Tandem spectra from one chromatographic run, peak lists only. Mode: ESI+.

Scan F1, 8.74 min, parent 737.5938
#1 184.0818  4
#2 189.0910  4
#3 217.1994  4
#4 251.0970  4
#5 263.2402  4
#6 274.1852  4
#7 326.0184  4
#8 326.2448  3
#9 378.3372  7
#10 379.2099  4
#11 379.2791  28
#12 380.2913  100
#13 381.2972  36
#14 382.3047  9
#15 483.2687  4
#16 527.3066  3
#17 553.2897  4
#18 583.7910  3
#19 638.4130  4
#20 734.5658  4
#21 735.1018  4
#22 735.4640  5

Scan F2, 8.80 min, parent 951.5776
#1 183.1317  10
#2 226.9493  9
#3 251.0373  10
#4 306.1218  10
#5 307.2057  10
#6 409.2328  12
#7 439.3681  10
#8 481.1495  10
#9 489.0485  9
#10 522.3601  10
#11 575.4543  9
#12 580.6412  9
#13 586.3188  10
#14 671.5851  14
#15 691.3900  9
#16 761.3304  10
#17 822.4494  9
#18 933.0156  11
#19 947.6320  11
#20 949.5660  14
#21 949.8143  11
#22 951.5793  100

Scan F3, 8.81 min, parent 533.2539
#1 149.0917  3
#2 433.2050  3
#3 434.2454  6
#4 435.2545  17
#5 447.2181  17
#6 448.2285  4
#7 460.2299  3
#8 461.2643  7
#9 462.2286  3
#10 464.2812  4
#11 474.2426  15
#12 475.2444  5
#13 487.2553  5
#14 504.2188  4
#15 505.2504  7
#16 507.2733  18
#17 508.2794  3
#18 509.2850  4
#19 515.2404  6
#20 530.3799  4
#21 531.3181  4
#22 533.2540  100

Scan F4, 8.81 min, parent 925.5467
#1 162.0797  7
#2 209.1019  7
#3 239.1421  8
#4 243.9333  7
#5 399.1537  8
#6 437.3345  7
#7 438.3256  8
#8 451.3123  8
#9 466.2533  8
#10 561.4641  16
#11 565.4008  7
#12 565.9534  7
#13 579.4562  11
#14 583.8923  8
#15 633.4045  10
#16 657.3472  7
#17 658.3361  7
#18 673.3376  7
#19 922.0071  83
#20 922.6427  10
#21 923.0233  44
#22 925.5543  100

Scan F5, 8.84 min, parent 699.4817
#1 228.1814  5
#2 241.1126  5
#3 241.1590  5
#4 253.1130  5
#5 259.1167  5
#6 309.0849  5
#7 324.1952  5
#8 324.2920  5
#9 346.3135  6
#10 355.3064  5
#11 358.3591  5
#12 375.2399  7
#13 413.2150  6
#14 430.9190  7
#15 436.3066  6
#16 538.2440  5
#17 587.0362  6
#18 626.3959  5
#19 667.3976  5
#20 697.2468  5
#21 697.3080  10
#22 699.4772  100

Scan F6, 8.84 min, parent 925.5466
#1 125.0918  8
#2 189.0909  10
#3 309.1362  8
#4 463.2109  8
#5 478.1370  8
#6 532.3798  8
#7 535.2666  48
#8 536.2731  22
#9 636.2822  8
#10 657.3476  12
#11 657.4018  8
#12 659.3680  9
#13 675.9805  9
#14 677.9810  9
#15 678.9771  12
#16 691.1536  9
#17 789.9927  13
#18 922.0123  100
#19 923.0159  18
#20 923.0994  13
#21 924.0253  8
#22 925.5510  57

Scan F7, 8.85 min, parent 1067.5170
#1 155.0684  1
#2 533.2543  12
#3 534.2594  7
#4 535.2703  100
#5 536.2720  37
#6 537.2760  5

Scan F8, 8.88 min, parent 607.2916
#1 321.2077  1
#2 322.2125  2
#3 327.2269  15
#4 328.2281  2
#5 339.2199  1
#6 340.2208  1
#7 447.2152  2
#8 448.2238  1
#9 460.2263  2
#10 461.2326  2
#11 462.2380  1
#12 478.2303  1
#13 506.2316  1
#14 533.2537  9
#15 534.2560  4
#16 535.2687  7
#17 536.2709  3
#18 550.2585  1
#19 578.2542  1
#20 579.3033  1
#21 604.4691  1
#22 607.2925  100

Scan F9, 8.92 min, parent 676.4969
#1 238.2520  25
#2 244.2228  14
#3 256.0311  8
#4 256.2592  21
#5 257.2639  15
#6 259.1454  8
#7 268.2623  8
#8 346.3102  10
#9 347.3271  8
#10 350.2845  11
#11 353.3018  10
#12 461.0757  7
#13 482.4586  52
#14 483.4660  17
#15 484.4656  9
#16 500.4653  100
#17 501.4697  32
#18 502.4747  12
#19 628.3297  8
#20 633.4236  8
#21 673.3974  7
#22 676.4922  33

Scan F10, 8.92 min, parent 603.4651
#1 321.2115  41
#2 339.2166  18
#3 374.1802  11
#4 431.1956  12
#5 433.2065  10
#6 460.2258  25
#7 461.2318  9
#8 462.2401  10
#9 473.2217  13
#10 489.2591  12
#11 506.2359  12
#12 517.2536  9
#13 533.2538  99
#14 534.2599  38
#15 535.2702  100
#16 536.2747  22
#17 551.2592  10
#18 561.2509  13
#19 579.2936  9
#20 601.4166  9
#21 601.4843  10
#22 603.4631  13

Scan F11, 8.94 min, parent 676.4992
#1 95.0876  11
#2 135.0801  11
#3 238.2522  34
#4 239.2604  19
#5 244.2214  21
#6 245.2289  16
#7 256.2607  15
#8 257.2670  20
#9 293.1005  18
#10 308.7527  13
#11 346.3028  14
#12 397.3265  16
#13 451.1810  10
#14 464.4362  23
#15 482.4570  43
#16 483.4664  14
#17 500.4641  100
#18 501.4696  20
#19 503.5638  11
#20 606.5077  11
#21 658.5026  12
#22 676.4935  23

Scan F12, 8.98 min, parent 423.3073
#1 107.0865  6
#2 127.0091  7
#3 135.1149  6
#4 160.1245  7
#5 161.1284  6
#6 162.9932  8
#7 170.9963  7
#8 220.9407  6
#9 227.9503  6
#10 288.9209  9
#11 327.2272  5
#12 345.2870  5
#13 364.1775  8
#14 374.3041  6
#15 374.8896  6
#16 389.1142  6
#17 406.3150  6
#18 406.4113  5
#19 416.8247  5
#20 420.2712  9
#21 421.3327  5
#22 423.3071  100

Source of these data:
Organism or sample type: Cyanobacteria
Mass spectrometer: maXis
Preparation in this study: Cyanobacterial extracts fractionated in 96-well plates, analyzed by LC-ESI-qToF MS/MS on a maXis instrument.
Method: LC-ESI-qToF MS/MS, maXis
Study: Cyanobacteria
